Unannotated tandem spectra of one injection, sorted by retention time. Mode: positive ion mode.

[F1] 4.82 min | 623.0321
strong (>30%): 477.987 540.004 558.015 623.033
medium (5-30%): 291.934 331.954 351.962 393.969 413.977 415.972 444.369 455.985 475.993 541.008

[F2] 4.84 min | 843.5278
strong (>30%): 337.215 365.213 373.237 383.220 401.230 419.239 420.247
medium (5-30%): 335.236 353.246 355.225 371.258 384.226 389.268 402.234

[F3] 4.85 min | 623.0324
strong (>30%): 477.991 540.006 558.016 623.030
medium (5-30%): 289.943 290.928 331.953 351.954 393.972 413.976 415.973 455.985 475.993 541.010

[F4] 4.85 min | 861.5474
strong (>30%): 353.243 371.258 383.219 389.267 399.286 401.228 417.301 419.241 459.232
medium (5-30%): 355.255 385.305 400.289 418.301 420.243

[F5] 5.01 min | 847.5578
strong (>30%): 367.225 375.251 385.235 403.246
medium (5-30%): 321.222 339.231 355.262 357.240 368.228 373.271 376.254 386.239 404.249 421.257

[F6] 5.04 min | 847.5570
strong (>30%): 355.262 367.226 375.251 385.236 403.246
medium (5-30%): 321.218 339.230 356.265 357.241 373.271 376.256 386.239 404.249 421.257

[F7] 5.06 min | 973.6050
strong (>30%): 233.152 405.276 423.289 441.297 442.302 451.282 461.257 469.290 487.305
medium (5-30%): 177.123 385.240 425.299 452.285 566.356

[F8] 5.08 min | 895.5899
strong (>30%): 355.261 373.271 385.237 403.249 461.252
medium (5-30%): 356.263 367.226 375.251 386.239 404.249 413.300 421.262 431.309 487.305

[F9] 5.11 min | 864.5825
strong (>30%): 355.260 385.235 403.245 461.250
medium (5-30%): 339.232 357.243 367.227 373.270 375.253 386.240 387.249 404.252 421.257 439.269

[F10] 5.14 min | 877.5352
strong (>30%): 339.229 355.260 367.225 375.252 385.237 386.239 403.245 413.306 431.313
medium (5-30%): 373.264 383.221 404.250 414.307 461.251

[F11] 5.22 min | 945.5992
strong (>30%): 353.248 371.255 375.252 385.237 389.267 403.250 403.281 404.285 421.288
medium (5-30%): 339.225 357.244 367.224 386.242 404.253

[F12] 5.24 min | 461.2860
strong (>30%): 133.100 145.100 157.099 159.117 161.132 183.116 185.133 197.132 199.145 211.148 213.162 253.192 423.324 441.333

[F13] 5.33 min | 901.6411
strong (>30%): 409.308 427.319 445.329
medium (5-30%): 253.194 410.312 428.322 446.332
weak (<5%): 255.210 273.219 313.251 383.326 429.323

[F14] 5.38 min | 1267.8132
strong (>30%): 359.258 405.262
medium (5-30%): 341.248 360.252 377.268 389.269 397.349 406.263 407.268 423.277 424.306 426.318 429.259 445.243

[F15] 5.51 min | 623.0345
strong (>30%): 477.987 540.007 558.015 623.034
medium (5-30%): 289.945 331.952 351.958 393.970 411.326 413.976 415.970 455.984 475.995 541.006

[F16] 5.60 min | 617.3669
strong (>30%): 141.018 159.115 175.148 189.161 199.019 201.163 385.343 443.349
medium (5-30%): 133.101 165.091 187.152 217.033 441.331 539.985

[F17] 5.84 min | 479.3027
strong (>30%): 184.073 327.232 337.217 355.220 409.306
medium (5-30%): 159.116 185.135 187.148 199.145 275.197 313.227 337.276 410.315 427.318

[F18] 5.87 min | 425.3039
strong (>30%): 95.086 107.086 135.117 147.115 159.117 161.132 173.131 175.146 185.132 187.148 189.164 191.143 203.144 355.263

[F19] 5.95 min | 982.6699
strong (>30%): 184.071 459.245 499.339 518.323 519.329
medium (5-30%): 104.106 429.339 500.336 503.246 503.302 504.297 517.327 520.319 522.354

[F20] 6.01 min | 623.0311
strong (>30%): 477.990 540.006 623.032
medium (5-30%): 289.943 331.954 353.950 393.968 413.979 415.970 455.991 457.986 475.992 541.004 558.017

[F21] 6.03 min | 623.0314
strong (>30%): 477.989 540.006 558.018 623.032
medium (5-30%): 289.944 331.953 351.958 393.967 413.977 415.970 455.989 457.986 475.995 541.001

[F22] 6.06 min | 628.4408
strong (>30%): 381.349 382.352
medium (5-30%): 141.017 201.164 203.180 215.179 229.191 241.194 255.209 257.224 297.255 311.272 383.356 399.360

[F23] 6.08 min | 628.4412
strong (>30%): 381.348
medium (5-30%): 141.018 184.072 201.163 203.177 213.161 215.181 229.201 241.192 255.207 257.226 297.256 382.355 399.361

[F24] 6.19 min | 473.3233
strong (>30%): 473.321
medium (5-30%): 184.075
weak (<5%): 95.091 107.089 145.099 173.128 175.145 189.129 199.153 203.170 209.140 217.198 255.203 431.268

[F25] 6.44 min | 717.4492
strong (>30%): 184.073 717.448
medium (5-30%): 301.138
weak (<5%): 128.072 146.983 181.050 185.078 198.092 211.147 323.228 524.368 611.116

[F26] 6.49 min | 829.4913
strong (>30%): 184.074 829.496
medium (5-30%): 355.265 371.256 389.266
weak (<5%): 147.075 185.077 186.078 353.244 371.192 375.258 403.279 479.312 496.321

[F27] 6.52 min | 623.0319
strong (>30%): 477.986 540.005 623.029
medium (5-30%): 165.091 184.075 283.015 289.943 393.968 413.975 415.976 455.980 475.993 541.007 558.018

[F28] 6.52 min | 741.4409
strong (>30%): 184.073 741.445
medium (5-30%): 105.073 185.063 249.156 319.217 335.245 512.299 683.387
weak (<5%): 165.090 325.235 355.729 375.241 621.997

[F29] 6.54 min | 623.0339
strong (>30%): 477.986 540.005 558.015 623.032
medium (5-30%): 283.019 331.952 351.950 393.970 413.975 415.972 455.983 457.984 475.992 541.006

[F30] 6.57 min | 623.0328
strong (>30%): 477.988 540.003 623.033
medium (5-30%): 184.074 289.942 331.953 351.958 393.971 413.973 415.967 455.986 475.997 541.009 558.014

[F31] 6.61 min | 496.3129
strong (>30%): 184.073
medium (5-30%): 104.092 184.040 185.065 478.329 496.318
weak (<5%): 117.056 117.089 149.129 155.011 246.122 277.214 429.343 447.260

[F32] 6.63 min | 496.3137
strong (>30%): 184.071
medium (5-30%): 104.107 184.021 185.075 313.259 389.211 496.316
weak (<5%): 149.137 155.010 159.117 265.180 355.284 355.311 478.304

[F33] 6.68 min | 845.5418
strong (>30%): 353.245 367.229 371.255 385.236 389.263
medium (5-30%): 184.070 321.222 335.234 339.228 354.253 357.237 386.238 390.269 403.244

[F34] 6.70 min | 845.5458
strong (>30%): 339.231 353.247 371.255 385.233 389.264
medium (5-30%): 184.072 321.221 335.236 354.251 367.225 368.233 372.254 386.240 403.246

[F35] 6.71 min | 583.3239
strong (>30%): 155.011 184.074
medium (5-30%): 98.984 123.082 125.001 149.129 156.004 243.026 267.266 317.057 341.305 342.231 363.276 558.013

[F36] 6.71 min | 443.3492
strong (>30%): 145.102 159.121 184.071 199.149 227.179 425.334 426.335
medium (5-30%): 147.117 157.106 171.124 173.133 187.145 215.180 255.205

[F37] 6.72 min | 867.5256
strong (>30%): 184.070 867.526
medium (5-30%): 175.144 189.163 335.226 353.251 371.258 407.001 501.355 511.311
weak (<5%): 159.115 179.172 227.230 281.002

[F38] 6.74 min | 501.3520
strong (>30%): 501.354
medium (5-30%): 184.073 264.265 499.306
weak (<5%): 155.004 185.080 201.159 208.065 229.155 331.210 371.234 453.287 467.300 499.361

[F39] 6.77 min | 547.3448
strong (>30%): 369.348 547.344
medium (5-30%): 117.092 161.133 184.074 207.996 241.060 309.212 370.350 387.363 461.266 487.258 488.281 545.333

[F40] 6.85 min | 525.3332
strong (>30%): 184.072 341.304
medium (5-30%): 98.983 104.108 117.051 155.014 173.024 185.075 331.180 339.286 342.306 354.298 525.330
weak (<5%): 340.289

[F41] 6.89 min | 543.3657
strong (>30%): 149.132 175.145 184.076 255.206 367.339
medium (5-30%): 95.083 107.085 121.099 147.118 199.149 201.161 203.179 213.162 241.196

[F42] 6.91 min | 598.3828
strong (>30%): 184.074 199.022 367.335 368.339 425.335 443.345 598.383
medium (5-30%): 117.090 175.134 203.181 215.178 217.032 257.220 341.307

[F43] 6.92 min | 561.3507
strong (>30%): 255.208 367.332 561.346
medium (5-30%): 131.068 147.115 184.068 213.163 241.189 253.191 254.199 256.210 368.334 383.367 525.330

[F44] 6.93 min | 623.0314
strong (>30%): 477.990 540.007 558.016 623.032
medium (5-30%): 331.957 351.960 393.971 413.979 415.973 455.984 475.990 541.002 620.388 620.895

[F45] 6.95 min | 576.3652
strong (>30%): 184.073 576.368
medium (5-30%): 115.076 117.090 175.133 185.081 233.169 357.241 433.239 513.307 515.311 573.315 574.339 574.379

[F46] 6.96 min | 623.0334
strong (>30%): 477.986 540.005 558.013 623.030
medium (5-30%): 184.071 331.954 393.970 413.972 415.969 455.984 475.993 541.002 620.391 620.909

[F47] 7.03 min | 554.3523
strong (>30%): 184.072 554.352
medium (5-30%): 104.106 175.132 301.157 331.173 369.346 370.325 447.250 453.234 505.294 507.323 552.338 552.392

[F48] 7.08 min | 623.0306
strong (>30%): 477.984 540.006 623.029
medium (5-30%): 184.073 287.953 331.950 351.958 393.969 413.974 415.975 455.992 475.992 541.008 558.015

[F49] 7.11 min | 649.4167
strong (>30%): 117.095 184.070 335.255 649.416
medium (5-30%): 175.130 205.114 233.178 335.179 336.263 405.217 429.261 447.296 463.247 647.410

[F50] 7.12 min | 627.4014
strong (>30%): 627.400
medium (5-30%): 103.039 117.091 175.131 184.071 233.173 256.151 299.192 301.140 353.265 361.180 477.272 623.999 624.036

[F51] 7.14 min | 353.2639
strong (>30%): 184.074
medium (5-30%): 264.251 264.270 353.266
weak (<5%): 124.998 157.105 167.008 167.026 183.119 185.063 227.147 265.276 295.190 335.227

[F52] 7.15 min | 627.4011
strong (>30%): 301.141 627.402
medium (5-30%): 184.074 233.178 299.193 353.265 598.396 623.969 624.027
weak (<5%): 117.090 176.138 226.956 477.266 625.045

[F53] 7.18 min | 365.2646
strong (>30%): 365.267
medium (5-30%): 184.071 263.263
weak (<5%): 215.961 284.226

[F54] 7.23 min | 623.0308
strong (>30%): 477.986 540.006 558.017 623.030
medium (5-30%): 184.072 289.943 331.952 353.952 393.967 413.974 415.979 455.981 476.000 541.010

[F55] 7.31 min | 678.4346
strong (>30%): 184.073 678.429
medium (5-30%): 117.092 175.132 186.122 361.259 389.251
weak (<5%): 108.092 233.175 291.218 313.198 447.306 463.242 579.304

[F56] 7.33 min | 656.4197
strong (>30%): 656.420
medium (5-30%): 117.093 175.125 184.070
weak (<5%): 108.071 233.183 255.154 361.181 367.267 389.246 447.299 535.280 535.303 627.417

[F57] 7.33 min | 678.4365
strong (>30%): 184.072 678.431
medium (5-30%): 117.089 175.130 186.124 349.062 361.273
weak (<5%): 103.038 185.059 233.171 255.155 353.259 447.282 579.333

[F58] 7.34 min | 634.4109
strong (>30%): 264.267 634.414
medium (5-30%): 184.074 233.176 252.266 265.273 282.279 618.621 619.613
weak (<5%): 103.040 117.091 250.246 354.377 600.606

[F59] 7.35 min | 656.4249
strong (>30%): 184.074 656.419
medium (5-30%): 117.089 157.106 175.133 233.180 255.160 303.147 361.256 419.227 447.266 462.278 651.399
weak (<5%): 477.277

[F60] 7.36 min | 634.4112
strong (>30%): 264.266 634.409
medium (5-30%): 117.090 184.074 252.266 264.223 265.269 282.280 313.196 618.578 618.621
weak (<5%): 175.133 375.203 600.606

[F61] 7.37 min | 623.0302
strong (>30%): 477.988 540.007 623.032
medium (5-30%): 184.072 331.953 393.967 413.977 415.976 433.246 455.985 457.982 476.001 541.011 558.018

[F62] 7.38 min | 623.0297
strong (>30%): 477.989 540.009 623.031
medium (5-30%): 184.074 289.943 331.950 393.971 413.970 415.974 455.991 457.982 475.996 541.011 558.016

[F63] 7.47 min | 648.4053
strong (>30%): 184.071 648.408
medium (5-30%): 117.092 131.068 219.159 333.238 339.281 375.235 389.213 447.261 612.403 612.893 613.400 646.372

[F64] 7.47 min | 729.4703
strong (>30%): 184.072 729.470
medium (5-30%): 146.982 185.074 544.506 668.494 669.501 727.568
weak (<5%): 117.088 545.512 666.492 667.492 670.508 727.923

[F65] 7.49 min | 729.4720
strong (>30%): 184.074 729.468
medium (5-30%): 117.088 544.507 545.518 666.484 667.484 668.498 669.504 727.579
weak (<5%): 146.980 185.078 543.498 726.558

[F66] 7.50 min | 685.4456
strong (>30%): 184.071 685.443
medium (5-30%): 108.087 117.091 175.136 185.080 233.174 291.220 359.255 389.239 429.262 593.343 651.393
weak (<5%): 447.297

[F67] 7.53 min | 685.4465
strong (>30%): 184.073 685.438
medium (5-30%): 117.089 131.070 146.985 157.125 175.135 176.139 222.085 225.105 359.242 360.276 387.240 429.246

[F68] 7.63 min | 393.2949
strong (>30%): 393.294
medium (5-30%): 184.071 264.271 267.168 327.232 345.326 347.315 351.254 352.251 355.260 374.314
weak (<5%): 105.067 203.151 328.228

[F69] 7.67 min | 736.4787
strong (>30%): 184.073 680.502 736.476
medium (5-30%): 115.076 185.074 186.125 233.176 291.221 381.297 447.300 556.499 557.491 681.490 734.560

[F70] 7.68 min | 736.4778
strong (>30%): 381.295
medium (5-30%): 184.072 382.296 736.479
weak (<5%): 680.503

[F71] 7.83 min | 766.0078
strong (>30%): 184.073
medium (5-30%): 146.981 185.076 339.294 583.467 707.459 766.006
weak (<5%): 186.058 561.492 584.483 708.473 754.481 754.522 763.976

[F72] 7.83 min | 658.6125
strong (>30%): 658.611
medium (5-30%): 184.071
weak (<5%): 104.096 185.078 198.963 200.935 200.957 247.047 290.063 448.290 453.413

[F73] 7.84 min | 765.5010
strong (>30%): 184.073
medium (5-30%): 146.980 185.076 186.076 583.468 707.456 765.506
weak (<5%): 708.458 762.579 763.580 763.948

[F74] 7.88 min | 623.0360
strong (>30%): 477.989 540.007 558.012 623.032
medium (5-30%): 184.072 331.957 333.954 351.950 393.970 413.975 415.968 455.985 475.987 541.007

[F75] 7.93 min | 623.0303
strong (>30%): 477.988 540.005 558.021 623.027
medium (5-30%): 184.070 264.261 331.949 351.959 393.968 413.980 415.970 455.986 475.993 541.012

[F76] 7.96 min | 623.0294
strong (>30%): 477.994 540.005 558.019 623.030
medium (5-30%): 291.941 351.955 353.956 393.973 413.976 415.974 455.985 457.981 475.997 541.005

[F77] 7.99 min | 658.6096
strong (>30%): 658.612
medium (5-30%): 184.073 500.479
weak (<5%): 126.055 185.074 262.254 264.270 320.286 353.010 361.200 442.240 451.459 501.480 604.342

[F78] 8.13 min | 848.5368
strong (>30%): 146.982 184.075 575.494 597.478 721.475 780.546 781.555
medium (5-30%): 185.076 576.509 598.481 663.491 722.457 782.486 782.550

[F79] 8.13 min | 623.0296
strong (>30%): 393.969 477.990 540.005 558.023 623.031
medium (5-30%): 184.076 289.934 331.955 413.971 415.972 455.986 457.986 475.992 477.928

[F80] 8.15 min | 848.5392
strong (>30%): 146.981 184.074 597.479 721.481 780.551 781.550
medium (5-30%): 575.508 576.512 598.491 599.489 722.480 780.443 782.527 782.587

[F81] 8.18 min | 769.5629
strong (>30%): 184.073
medium (5-30%): 146.981 597.487 721.477 758.574
weak (<5%): 185.076 196.069 598.500 694.505 722.476 753.573 754.539 759.573

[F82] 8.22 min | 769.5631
strong (>30%): 184.073
medium (5-30%): 146.979 185.076 597.485 721.481 758.572
weak (<5%): 722.472 753.584 754.558 759.574

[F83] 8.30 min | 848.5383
strong (>30%): 146.980 184.072 597.486 721.474 780.556 781.551
medium (5-30%): 502.324 575.432 575.510 576.510 598.481 599.499 722.484 782.558

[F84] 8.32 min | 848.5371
strong (>30%): 146.983 184.074 597.485 721.483 780.548 781.554
medium (5-30%): 185.076 575.519 576.492 598.484 663.503 722.438 722.480 782.559

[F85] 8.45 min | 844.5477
strong (>30%): 184.071 780.551
medium (5-30%): 185.070 597.458 597.500 599.481 721.417 721.488 780.421 781.546 782.419 782.580 783.460
weak (<5%): 186.104

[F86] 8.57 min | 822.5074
strong (>30%): 184.073
medium (5-30%): 146.981 216.920 694.523 753.600 754.543 755.524 755.607 763.516 764.589 765.599 768.544 776.584 806.569

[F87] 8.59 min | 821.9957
strong (>30%): 184.072
medium (5-30%): 146.984 185.078 639.530 694.507 695.469 753.585 754.537 754.568 763.517 764.591 765.515 768.547 821.995

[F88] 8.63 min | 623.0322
strong (>30%): 477.994 540.009 558.015 623.034
medium (5-30%): 264.272 269.935 289.943 351.958 393.968 413.966 455.985 475.973 539.961 541.007

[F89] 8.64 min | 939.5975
strong (>30%): 939.597
medium (5-30%): 184.075 937.598
weak (<5%): 146.983 305.979 585.461 623.495 709.443 722.487 768.531 780.552 806.558 808.613 937.464

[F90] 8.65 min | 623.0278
strong (>30%): 477.979 540.005 558.014 623.030
medium (5-30%): 264.265 331.951 351.959 393.968 413.979 415.969 455.986 475.971 477.890 541.005

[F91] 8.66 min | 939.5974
strong (>30%): 939.600
medium (5-30%): 184.073
weak (<5%): 146.941 146.980 185.076 661.406 747.505 769.583 780.556 806.568 807.578 808.477 808.527 937.584

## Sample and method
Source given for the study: animalia
Mass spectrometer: maXis
Preparation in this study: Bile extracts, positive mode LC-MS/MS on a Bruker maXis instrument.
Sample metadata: material: bile; method: positive mode LC-MS/MS, maXis
Project: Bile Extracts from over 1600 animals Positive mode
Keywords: Bile Acids, Animals, Bile Salts
Accession: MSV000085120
